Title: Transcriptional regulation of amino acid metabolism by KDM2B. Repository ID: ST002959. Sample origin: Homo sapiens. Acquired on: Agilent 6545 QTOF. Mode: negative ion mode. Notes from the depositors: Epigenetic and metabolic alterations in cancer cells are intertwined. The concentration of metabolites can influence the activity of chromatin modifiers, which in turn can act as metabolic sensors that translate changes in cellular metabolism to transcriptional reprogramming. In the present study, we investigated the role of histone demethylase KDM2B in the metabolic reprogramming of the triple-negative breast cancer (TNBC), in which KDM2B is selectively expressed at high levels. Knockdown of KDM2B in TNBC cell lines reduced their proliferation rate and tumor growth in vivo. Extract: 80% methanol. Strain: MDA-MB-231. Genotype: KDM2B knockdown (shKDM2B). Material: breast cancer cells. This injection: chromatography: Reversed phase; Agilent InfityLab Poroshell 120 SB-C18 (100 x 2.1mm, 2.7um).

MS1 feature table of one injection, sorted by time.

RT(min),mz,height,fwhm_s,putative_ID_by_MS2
1.19,493.6546,3.4e5,4,
1.21,268.8014,1.8e7,4,
1.21,270.7981,1.1e7,3,
1.21,152.8824,1.1e7,5,
1.21,210.8417,8.3e6,5,
1.21,326.7598,6.1e6,4,
1.21,328.7569,5.2e6,3,
1.21,384.7179,3.6e6,4,
1.21,444.6741,3.5e6,4,
1.21,502.6338,3.1e6,4,
1.21,324.7624,3.1e6,4,
1.21,442.6774,3.0e6,4,
1.21,560.5919,2.8e6,4,
1.21,500.6357,2.6e6,4,
1.21,446.6710,2.3e6,3,
1.21,558.5954,1.9e6,4,
1.21,382.7216,1.7e6,4,
1.21,468.7008,1.3e6,7,
1.21,470.6978,1.3e6,6,
1.21,618.5511,1.3e6,3,
1.21,440.6793,1.3e6,4,
1.21,528.6563,1.2e6,4,
1.21,526.6588,1.2e6,7,
1.21,408.7450,1.1e6,4,
1.21,412.7390,1.0e6,6,
1.21,350.7858,9.6e5,7,
1.21,485.6671,9.5e5,3,
1.21,486.6654,8.8e5,3,
1.21,544.6255,8.7e5,4,
1.21,397.7305,7.8e5,4,
1.21,642.5771,7.7e5,5,
1.21,616.5531,7.7e5,3,
1.21,515.6453,6.9e5,3,
1.21,543.6255,6.7e5,3,
1.21,622.5913,6.5e5,3,
1.21,398.7293,6.4e5,5,
1.21,545.6228,6.3e5,3,
1.21,344.7302,6.2e5,4,
1.21,484.6691,6.0e5,4,
1.21,602.5860,5.5e5,3,
1.21,556.5968,5.5e5,3,
1.21,546.6211,5.0e5,3,
1.21,624.5860,5.0e5,3,
1.21,487.6637,4.9e5,4,
1.21,798.4169,4.8e5,3,
1.21,601.5848,4.7e5,3,
1.21,472.6947,4.6e5,4,
1.21,462.6450,4.5e5,4,
1.21,513.6465,4.5e5,3,
1.21,704.5315,4.5e5,3,
1.21,517.6427,4.2e5,3,
1.21,542.6293,4.1e5,5,
1.21,702.5340,3.9e5,6,
1.21,369.7490,3.9e5,3,
1.21,455.6895,3.9e5,3,
1.21,497.6797,3.8e5,6,
1.21,428.7307,3.8e5,6,
1.21,575.6017,3.8e5,3,
1.21,700.5348,3.6e5,5,
1.21,441.7186,3.5e5,2,
1.21,604.5818,3.5e5,3,
1.21,808.4004,3.4e5,3,
1.21,483.6704,3.4e5,2,
1.22,330.8017,4.7e6,5,
1.22,388.7594,4.0e6,4,
1.22,404.7339,6.0e5,3,
1.22,318.9380,5.3e5,3,
1.22,320.9342,5.1e5,3,
1.22,393.9080,5.1e5,4,
1.22,391.9117,4.8e5,3,
1.22,436.8520,4.3e5,3,
1.22,333.9529,3.9e5,4,
1.22,429.7284,3.9e5,5,
1.22,401.8590,3.7e5,3,
1.23,145.0607,9.9e6,4,
1.23,272.8426,6.7e6,5,
1.23,124.0061,2.6e6,5,
1.23,168.0420,1.7e6,4,
1.23,450.7596,1.4e6,5,
1.23,203.0196,1.1e6,4,
1.23,260.9788,1.1e6,4,
1.23,181.9650,1.0e6,4,
1.23,508.7192,8.9e5,3,
1.23,283.9450,8.6e5,4,
1.23,181.0375,7.7e5,3,
1.23,262.9760,6.5e5,3,
1.23,346.7745,5.0e5,3,
1.23,179.0552,4.9e5,8,
1.23,285.9421,4.4e5,5,
1.23,288.8169,4.4e5,5,
1.23,205.0167,3.9e5,3,
1.23,380.9382,3.6e5,4,
1.23,183.9621,3.6e5,3,
1.24,215.0324,7.3e7,5,
1.24,212.8862,1.1e7,5,
1.24,332.8457,4.7e6,4,
1.24,204.0035,3.6e6,5,
1.24,392.8020,2.5e6,5,
1.24,126.9038,2.4e6,5,
1.24,225.9856,1.6e6,4,
1.24,248.8630,1.5e6,5,
1.24,250.8605,1.4e6,6,
1.24,128.0340,1.3e6,5,
1.24,206.0010,1.3e6,4,
1.24,132.0290,1.1e6,4,
1.24,280.0359,8.4e5,4,
1.24,220.0319,8.1e5,4,
1.24,510.7632,7.1e5,4,
1.24,118.0496,6.1e5,10,
1.24,345.9449,5.8e5,4,
1.24,292.0721,5.7e5,5,
1.24,265.0209,5.5e5,3,
1.24,138.9134,5.2e5,6,
1.24,243.0383,4.9e5,3,
1.24,395.9532,4.8e5,3,
1.24,219.0445,4.7e5,4,
1.24,227.9829,4.6e5,4,
1.24,261.9633,4.6e5,5,
1.24,403.9031,4.4e5,3,
1.24,337.9950,4.1e5,3,
1.24,381.9221,4.1e5,4,
1.24,570.7201,3.9e5,5,
1.24,367.1057,3.8e5,4,
1.24,263.9604,3.7e5,4,
1.24,245.0430,3.4e5,7,
1.25,96.9681,8.5e7,5,
1.25,154.9270,3.2e7,6,
1.25,146.0447,2.7e7,4,
1.25,132.9450,1.8e7,5,
1.25,216.9277,1.4e7,4,
1.25,156.9242,1.1e7,6,
1.25,274.8869,8.5e6,5,
1.25,394.8459,3.7e6,4,
1.25,266.0050,3.4e6,3,
1.25,334.8431,2.8e6,5,
1.25,276.8837,2.6e6,5,
1.25,277.0333,1.9e6,5,
1.25,252.9052,1.9e6,4,
1.25,244.0222,1.8e6,3,
1.25,452.8044,1.7e6,4,
1.25,136.9164,1.5e6,6,
1.25,396.8423,1.2e6,4,
1.25,385.9639,1.1e6,3,
1.25,102.0546,1.1e6,4,
1.25,310.8642,1.0e6,5,
1.25,363.9824,9.3e5,3,
1.25,334.9914,8.3e5,4,
1.25,287.9866,7.2e5,4,
1.25,312.8609,6.6e5,5,
1.25,512.7600,6.5e5,5,
1.25,396.9922,6.1e5,4,
1.25,443.9217,5.9e5,3,
1.25,323.9631,5.9e5,4,
1.25,170.9010,5.8e5,6,
1.25,196.8420,5.3e5,5,
1.25,516.8026,4.1e5,3,
1.25,290.8610,4.0e5,4,
1.25,348.8201,4.0e5,4,
1.25,696.7643,3.9e5,4,
1.25,378.0128,3.9e5,3,
1.25,505.9222,3.8e5,3,
1.25,483.9405,3.8e5,3,
1.25,632.7196,3.4e5,3,
1.25,232.9019,3.4e5,4,
1.26,194.9456,1.5e7,4,
1.26,314.9051,5.7e6,4,
1.26,135.0287,5.6e6,7,
1.26,336.8877,5.3e6,4,
1.26,176.9351,5.1e6,5,
1.26,434.8648,2.3e6,4,
1.26,456.8456,1.9e6,4,
1.26,412.8831,1.6e6,4,
1.26,198.9172,1.5e6,5,
1.26,292.9234,1.4e6,3,
1.26,142.9739,1.1e6,6,
1.26,514.8054,1.1e6,4,
1.26,454.8010,1.0e6,4,
1.26,554.8240,9.4e5,3,
1.26,576.8047,7.4e5,4,
1.26,254.9018,6.8e5,4,
1.26,532.8407,6.6e5,3,
1.26,307.1151,5.7e5,5,
1.26,572.7628,5.4e5,4,
1.26,256.8762,4.4e5,5,
1.26,634.7647,4.4e5,4,
1.26,674.7812,4.3e5,3,
1.26,574.7605,3.8e5,4,
1.26,372.8638,3.6e5,4,
1.27,80.9734,7.5e5,8,
1.27,184.9847,4.7e5,7,
1.27,263.0173,4.3e5,4,
1.29,195.9914,7.4e5,5,
1.30,82.9527,5.0e6,8,
1.30,84.9497,2.0e6,8,
1.30,130.0609,9.6e5,5,
1.30,308.0988,8.9e5,7,
1.30,88.0389,7.6e5,4,
1.30,166.0378,7.3e5,4,
1.31,256.0594,6.3e6,7,
1.32,197.8072,2.0e6,9,
1.32,195.8100,1.7e6,8,
1.32,199.8042,1.0e6,9,
1.32,304.0444,9.6e5,5,
1.32,162.8379,7.4e5,10,
1.32,166.9741,5.4e5,9,
1.32,726.0336,4.9e5,10,
1.32,402.0113,4.4e5,9,
1.33,207.0074,7.9e5,3,
1.33,160.8408,7.0e5,10,
1.33,168.9898,4.1e5,9,
1.33,160.0605,3.5e5,5,
1.33,161.0445,3.4e5,26,
1.34,338.9884,7.4e5,10,
1.37,748.0170,4.3e5,10,
1.38,606.0747,1.1e7,9,
1.38,628.0567,3.0e6,6,
1.38,686.0171,1.0e6,6,
1.38,347.0748,7.4e5,6,
1.38,743.9734,3.6e5,6,
1.41,105.0179,3.5e6,4,
1.41,159.0095,5.2e5,5,
1.41,236.0232,4.0e5,4,
1.43,426.0224,4.4e7,4,
1.43,483.9811,3.3e6,4,
1.43,448.0038,1.9e6,3,
1.43,322.0442,1.6e6,3,
1.43,494.0090,1.4e6,3,
1.43,545.9819,1.2e6,3,
1.43,558.0640,1.1e6,3,C15H22N5O14P2-
1.43,523.9994,9.2e5,3,
1.43,853.0527,7.4e5,3,
1.43,875.0329,6.6e5,3,
1.43,199.0004,6.4e5,3,
1.43,507.9607,5.7e5,3,
1.43,567.9636,5.7e5,3,
1.43,166.0169,5.5e5,3,
1.43,547.9563,5.3e5,3,
1.43,897.0173,5.1e5,3,
1.43,604.0710,4.3e5,4,
1.43,515.9916,3.9e5,3,
1.43,579.0281,3.5e5,4,
1.44,505.9879,1.1e7,8,
1.44,442.0179,6.2e6,5,
1.44,527.9710,2.4e6,13,
1.44,582.0268,7.1e5,3,
1.44,625.9467,3.9e5,8,
1.45,133.0130,5.9e7,4,
1.45,115.0023,3.4e6,4,
1.45,289.0176,1.2e6,3,
1.45,499.9750,5.0e5,6,
1.45,742.0687,4.9e5,5,
1.45,463.9995,4.1e5,6,
1.46,323.0291,6.1e6,4,
1.46,190.9721,2.3e6,4,
1.46,87.0072,8.5e5,6,
1.46,192.9690,7.5e5,4,
1.46,252.9730,6.8e5,4,
1.46,270.9133,4.7e5,4,
1.46,248.9310,3.9e5,4,
1.46,217.0155,3.7e5,3,
1.47,380.9876,8.0e5,4,
1.48,112.0390,9.3e5,6,
1.48,190.0170,7.9e5,7,
1.50,146.0446,6.0e6,5,
1.50,565.0475,8.0e5,24,Uridine diphosphate glucose; C15H24N2O17P2 [M-H]-
1.50,204.0037,8.0e5,4,
1.50,212.8862,6.8e5,6,
1.50,268.8014,6.2e5,7,
1.50,585.9289,4.1e5,13,
1.50,247.9763,3.7e5,5,
1.50,116.0339,3.7e5,4,
1.51,176.9351,1.8e6,17,
1.51,270.7980,4.0e5,6,
1.51,272.8426,3.5e5,6,
1.52,205.0281,6.0e5,4,
1.52,189.0332,4.0e5,3,
1.53,102.9553,1.7e6,16,
1.54,145.0131,3.1e6,5,
1.54,101.0230,9.8e5,6,
1.54,202.9723,4.4e5,4,
1.58,346.0560,1.7e7,4,
1.58,404.0147,3.0e6,4,
1.58,414.0435,1.1e6,4,
1.58,444.0331,8.0e5,4,
1.58,461.9730,6.8e5,4,
1.58,693.1192,4.1e5,4,C20H27N10O14P2-
1.58,466.0158,4.1e5,4,
1.59,588.0766,6.2e5,5,GDP-L-fucose; C16H25N5O15P2 [M-H]-
1.59,248.9599,4.0e5,5,
1.60,112.9842,3.5e7,6,
1.60,402.9947,1.4e6,36,
1.60,187.0716,1.2e6,4,
1.60,226.9781,5.4e5,4,
1.61,134.0459,5.9e5,6,
1.63,362.0505,1.9e6,4,
1.63,386.0167,1.4e6,3,
1.63,364.0352,1.4e6,3,
1.63,396.0451,5.8e5,3,
1.64,328.0584,7.1e6,8,
1.64,657.1256,1.0e6,3,
1.64,653.1413,7.4e5,3,
1.64,206.0662,4.0e5,3,
1.64,733.1189,3.5e5,3,
1.64,360.0483,3.5e5,7,
1.65,635.1427,5.2e6,6,
1.65,404.0534,2.2e6,6,
1.65,342.0533,4.7e5,7,
1.65,261.0728,4.4e5,6,
1.65,813.0725,3.7e5,8,
1.66,306.0764,1.7e8,6,
1.66,613.1594,3.1e7,4,
1.66,338.0657,1.0e7,5,
1.66,920.2427,2.2e6,3,
1.66,272.0887,1.1e6,6,C10H14N3O6-
1.66,645.1488,1.1e6,4,
1.66,304.0610,9.9e5,5,
1.66,231.0617,9.7e5,5,
1.66,942.2286,8.4e5,5,
1.66,322.0718,8.1e5,6,
1.66,390.0386,6.8e5,6,
1.66,484.0190,4.8e5,7,
1.66,643.1712,4.8e5,4,
1.66,288.0656,4.5e5,8,C10H14N3O5S-
1.66,711.1377,4.0e5,4,
1.66,1073.7855,3.7e5,3,
1.66,667.1332,3.7e5,4,
1.67,354.0614,8.7e5,4,
1.67,336.0508,5.7e5,10,C10H14N3O8S-
1.68,174.0396,1.3e7,6,
1.68,969.1842,3.6e6,4,
1.69,187.0408,1.1e7,5,
1.69,662.1027,8.1e6,5,
1.69,186.0445,3.0e6,5,
1.69,540.0525,1.2e6,5,
1.69,694.1286,4.5e5,4,
1.71,89.0228,1.4e8,6,
1.71,698.0785,8.7e5,6,
1.71,991.1653,6.1e5,5,
1.71,173.0253,5.3e5,6,
1.71,730.0908,3.6e5,5,
1.72,148.0424,4.3e5,6,
1.72,115.0193,4.1e5,7,
1.73,201.0370,2.0e6,5,
1.74,147.0285,2.1e6,4,C5H7O5-
1.74,157.0105,1.8e6,6,
1.74,217.0822,9.2e5,3,
1.74,87.0072,6.9e5,30,
1.74,386.0166,6.7e5,4,
1.74,148.9788,6.0e5,5,
1.74,720.0609,3.4e5,6,
1.75,520.0860,7.7e5,4,
1.75,401.0159,4.6e5,7,
1.76,167.0199,1.4e6,5,
1.76,303.0328,4.2e5,4,
1.76,289.0371,3.4e5,4,
1.78,191.0191,5.6e7,6,
1.78,111.0074,2.0e6,6,
1.79,248.9784,1.7e6,6,
1.79,405.0289,1.4e6,4,
1.79,217.0155,9.0e5,4,
1.79,259.0066,7.1e5,6,C7H8NaO9-
1.79,270.9599,6.3e5,6,
1.79,310.9786,4.7e5,5,
1.79,427.0100,4.2e5,4,
1.79,213.0011,3.9e5,6,
1.79,280.9887,3.5e5,6,
1.84,102.9553,6.9e5,8,
1.84,527.9708,6.8e5,18,
1.84,94.9235,6.2e5,11,
1.85,92.9265,8.5e5,11,
1.85,154.9270,4.4e5,12,
1.86,168.0655,2.4e6,4,C8H10NO3-
1.87,490.1108,8.3e5,5,
1.88,468.1294,6.4e6,6,
1.90,290.0886,2.3e6,7,
1.93,159.0096,4.6e5,142,
1.94,128.0340,1.6e8,6,
1.94,257.0782,7.7e6,4,C10H13N2O6-
1.94,226.0114,1.4e6,6,C5H9NO7P-
1.94,164.0108,1.4e6,6,
1.94,232.0266,4.7e5,5,
1.94,337.0186,3.5e5,6,
1.95,279.0596,7.8e6,4,
1.95,430.0835,7.5e5,4,
1.96,187.9899,9.9e5,7,
1.97,185.9928,3.0e6,8,
1.98,196.0221,2.3e6,8,
1.98,173.0081,2.3e6,4,
1.98,195.8100,7.7e5,8,
1.98,288.8766,4.5e5,9,
1.99,197.8069,9.1e5,8,
1.99,444.0699,5.5e5,9,
2.00,422.0881,3.1e6,10,
2.00,199.8043,4.3e5,8,
2.00,481.9776,3.8e5,61,
2.01,160.0605,1.5e6,5,
2.02,92.9266,4.3e5,5,
2.05,217.1187,1.9e6,4,
2.07,633.1262,3.6e6,6,
2.07,115.0023,2.5e6,6,
